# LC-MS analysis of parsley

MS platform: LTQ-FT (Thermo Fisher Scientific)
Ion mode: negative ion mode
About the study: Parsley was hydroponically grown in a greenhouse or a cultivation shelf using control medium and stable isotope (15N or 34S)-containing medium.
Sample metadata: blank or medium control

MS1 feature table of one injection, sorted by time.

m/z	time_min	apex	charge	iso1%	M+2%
343.2671	91.22	1.4e3	-	-	-
425.1822	91.22	9.3e2	-	-	-
393.2231	91.22	7.1e2	-	-	-
552.7357	91.27	2.5e3	-	-	-
439.2832	91.27	1.1e3	-	-	-
331.2487	91.27	1.1e3	-	-	-
255.1963	91.27	7.9e2	-	-	-
520.0911	91.27	7.8e2	-	-	-
521.4744	91.27	7.2e2	-	-	-
368.4920	91.31	1.2e3	-	-	-
315.2543	91.31	9.9e2	-	-	-
325.1414	91.36	9.8e2	-	-	-
451.2916	91.36	8.7e2	-	-	-
454.2742	91.41	2.2e3	-	-	-
515.8631	91.41	8.3e2	-	-	-
745.5457	91.41	7.9e2	-	-	-
482.8593	91.41	7.1e2	-	-	-
381.2596	91.45	1.5e3	-	-	-
531.2481	91.45	1.2e3	-	-	-
620.1803	91.45	7.3e2	-	-	-
520.8440	91.50	9.5e2	-	-	-
492.1268	91.50	9.1e2	-	-	-
744.9526	91.50	8.9e2	-	-	-
670.7150	91.50	6.9e2	-	-	-
789.6330	91.55	2.0e3	-	-	-
368.4986	91.55	1.4e3	-	-	-
251.2500	91.55	8.4e2	-	-	-
455.2674	91.55	7.8e2	-	-	-
994.9364	91.55	7.3e2	-	-	-
292.8914	91.55	6.9e2	-	-	-
397.2356	91.55	6.8e2	-	-	-
360.2653	91.59	9.4e2	-	-	-
341.2517	91.59	8.8e2	-	-	-
408.2678	91.59	8.4e2	-	-	-
552.7243	91.64	2.5e3	-	-	-
513.2373	91.64	9.5e2	-	-	-
559.8885	91.64	8.9e2	-	-	-
483.1836	91.64	8.2e2	-	-	-
1105.4319	91.68	2.6e3	-	-	-
395.2387	91.68	1.4e3	-	-	-
963.5444	91.68	9.0e2	-	-	-
552.7189	91.73	2.6e3	-	-	-
299.2589	91.73	1.5e3	-	-	-
339.2359	91.73	1.2e3	-	-	-
394.8030	91.73	8.9e2	-	-	-
449.3819	91.73	8.9e2	-	-	-
325.1305	91.73	8.6e2	-	-	-
519.9651	91.78	7.4e2	-	-	-
921.2098	91.87	1.2e3	-	-	-
345.4625	91.87	1.2e3	-	-	-
614.1707	91.87	1.1e3	-	-	-
325.1393	91.87	1.0e3	-	-	-
454.2689	91.87	9.4e2	-	-	-
749.4297	91.87	8.2e2	-	-	-
449.9440	91.87	8.1e2	-	-	-
404.2554	91.87	6.9e2	-	-	-
339.2360	91.91	1.5e3	-	-	-
310.9018	91.91	9.1e2	-	-	-
325.1442	91.91	8.9e2	-	-	-
251.0712	91.91	8.3e2	-	-	-
614.1594	91.96	2.2e3	-	-	-
345.4669	91.96	1.1e3	-	-	-
368.4955	91.96	1.0e3	-	-	-
565.6119	91.96	8.8e2	-	-	-
387.2569	91.96	8.4e2	-	-	-
789.6145	92.00	2.0e3	-	-	-
232.9239	92.00	1.0e3	-	-	-
331.2486	92.00	8.9e2	-	-	-
311.2227	92.00	7.3e2	-	-	-
502.4779	92.05	1.5e3	-	-	-
425.1736	92.05	9.4e2	-	-	-
482.3196	92.05	8.5e2	-	-	-
1105.3648	92.05	8.5e2	-	-	-
520.8446	92.05	8.3e2	-	-	-
449.0082	92.05	7.4e2	-	-	-
405.2678	92.10	1.8e3	-	-	-
425.1806	92.10	1.2e3	-	-	-
441.2625	92.10	9.7e2	-	-	-
479.7451	92.10	7.8e2	-	-	-
1034.8446	92.10	7.0e2	-	-	-
552.7438	92.14	2.5e3	-	-	-
789.5963	92.19	2.2e3	-	-	-
921.1958	92.19	1.3e3	-	-	-
501.0161	92.19	9.7e2	-	-	-
329.2331	92.23	1.1e3	-	-	-
675.5226	92.23	6.9e2	-	-	-
273.2067	92.28	7.1e2	-	-	-
368.4776	92.28	6.9e2	-	-	-
357.2466	92.33	2.2e3	-	-	-
257.2122	92.33	1.7e3	-	-	-
387.2570	92.33	8.5e2	-	-	-
690.8706	92.37	2.5e3	-	-	-
395.2385	92.37	1.1e3	-	-	-
444.2450	92.37	9.8e2	-	-	-
516.7285	92.37	9.7e2	-	-	-
444.9725	92.37	9.7e2	-	-	-
1105.3438	92.37	7.7e2	-	-	-
368.4729	92.37	7.4e2	-	-	-
251.2290	92.37	6.8e2	-	-	-
381.2595	92.42	1.7e3	-	-	-
502.4684	92.42	1.4e3	-	-	-
572.9610	92.47	1.2e3	-	-	-
481.3510	92.47	9.2e2	-	-	-
518.2171	92.47	7.6e2	-	-	-
454.2739	92.51	2.3e3	-	-	-
552.6927	92.51	2.2e3	-	-	-
789.5629	92.51	1.7e3	-	-	-
1381.7081	92.51	1.6e3	-	-	-
550.1403	92.51	1.2e3	-	-	-
413.2308	92.51	1.1e3	-	-	-
562.5155	92.51	1.0e3	-	-	-
394.7872	92.51	9.4e2	-	-	-
310.9018	92.51	8.5e2	-	-	-
425.1554	92.51	8.3e2	-	-	-
958.4090	92.51	7.5e2	-	-	-
552.7153	92.56	2.6e3	-	-	-
739.5110	92.56	1.1e3	-	-	-
439.2832	92.56	1.1e3	-	-	-
345.4494	92.56	1.0e3	-	-	-
521.0953	92.56	7.9e2	-	-	-
263.2001	92.56	7.3e2	-	-	-
620.1805	92.56	7.1e2	-	-	-
552.6993	92.60	2.0e3	-	-	-
519.3379	92.60	1.0e3	-	-	-
502.4568	92.65	1.3e3	-	-	-
325.1196	92.65	1.0e3	-	-	-
389.2362	92.65	7.2e2	-	-	-
532.1306	92.65	7.2e2	-	-	-
315.2538	92.70	1.5e3	-	-	-
368.4796	92.70	1.0e3	-	-	-
251.0714	92.70	9.6e2	-	-	-
520.8434	92.70	7.7e2	-	-	-
394.7979	92.70	7.2e2	-	-	-
251.2379	92.70	6.8e2	-	-	-
408.2683	92.74	1.1e3	-	-	-
425.1636	92.74	8.2e2	-	-	-
490.1296	92.74	7.4e2	-	-	-
380.9765	92.79	1.3e3	-	-	-
804.5662	92.79	1.1e3	-	-	-
513.2375	92.79	1.1e3	-	-	-
619.4970	92.84	9.6e2	-	-	-
691.5177	92.84	8.1e2	-	-	-
565.6113	92.84	7.1e2	-	-	-
614.1077	92.88	2.6e3	-	-	-
453.2521	92.88	1.1e3	-	-	-
425.2396	92.88	7.5e2	-	-	-
475.2318	92.88	7.2e2	-	-	-
408.2683	92.93	1.2e3	-	-	-
485.2826	92.93	1.1e3	-	-	-
398.2577	92.93	1.1e3	-	-	-
353.2149	92.93	8.4e2	-	-	-
225.0622	92.93	7.5e2	-	-	-
481.2439	92.93	7.3e2	-	-	-
311.1685	92.98	8.4e2	-	-	-
958.4109	92.98	7.2e2	-	-	-
361.2777	92.98	6.9e2	-	-	-
665.4841	92.98	6.9e2	-	-	-
552.7280	93.02	2.5e3	-	-	-
357.2466	93.02	2.3e3	-	-	-
339.2359	93.02	1.8e3	-	-	-
379.2439	93.02	1.3e3	-	-	-
921.1923	93.02	1.2e3	-	-	-
368.4867	93.02	1.2e3	-	-	-
345.4570	93.07	1.1e3	-	-	-
457.2023	93.07	9.7e2	-	-	-
515.8642	93.07	9.4e2	-	-	-
375.2567	93.07	7.8e2	-	-	-
272.2311	93.07	7.5e2	-	-	-
855.4910	93.07	7.2e2	-	-	-
343.2672	93.11	1.4e3	-	-	-
1265.9851	93.11	1.1e3	-	-	-
460.6040	93.11	9.1e2	-	-	-
251.2378	93.11	7.1e2	-	-	-
1165.9903	93.16	1.2e3	-	-	-
325.1419	93.16	1.1e3	-	-	-
431.2413	93.16	1.0e3	-	-	-
467.2504	93.16	7.3e2	-	-	-
285.0288	93.16	7.1e2	-	-	-
1118.8848	93.21	1.2e3	-	-	-
844.0941	93.21	1.0e3	-	-	-
370.8686	93.21	9.8e2	-	-	-
689.5851	93.21	9.6e2	-	-	-
329.2334	93.21	9.6e2	-	-	-
1105.1978	93.25	1.1e3	-	-	-
371.2257	93.30	8.7e2	-	-	-
614.1709	93.34	1.8e3	-	-	-
670.7150	93.34	8.5e2	-	-	-
563.5433	93.34	7.5e2	-	-	-
1105.4813	93.39	1.9e3	-	-	-
454.2741	93.39	1.9e3	-	-	-
435.2418	93.39	1.6e3	-	-	-
345.4700	93.39	1.3e3	-	-	-
502.5056	93.39	1.1e3	-	-	-
325.1511	93.39	1.1e3	-	-	-
519.3389	93.39	9.0e2	-	-	-
510.4955	93.39	7.2e2	-	-	-
690.9149	93.44	2.6e3	-	-	-
353.2148	93.44	9.3e2	-	-	-
800.5364	93.44	7.9e2	-	-	-
541.3744	93.48	1.7e3	-	-	-
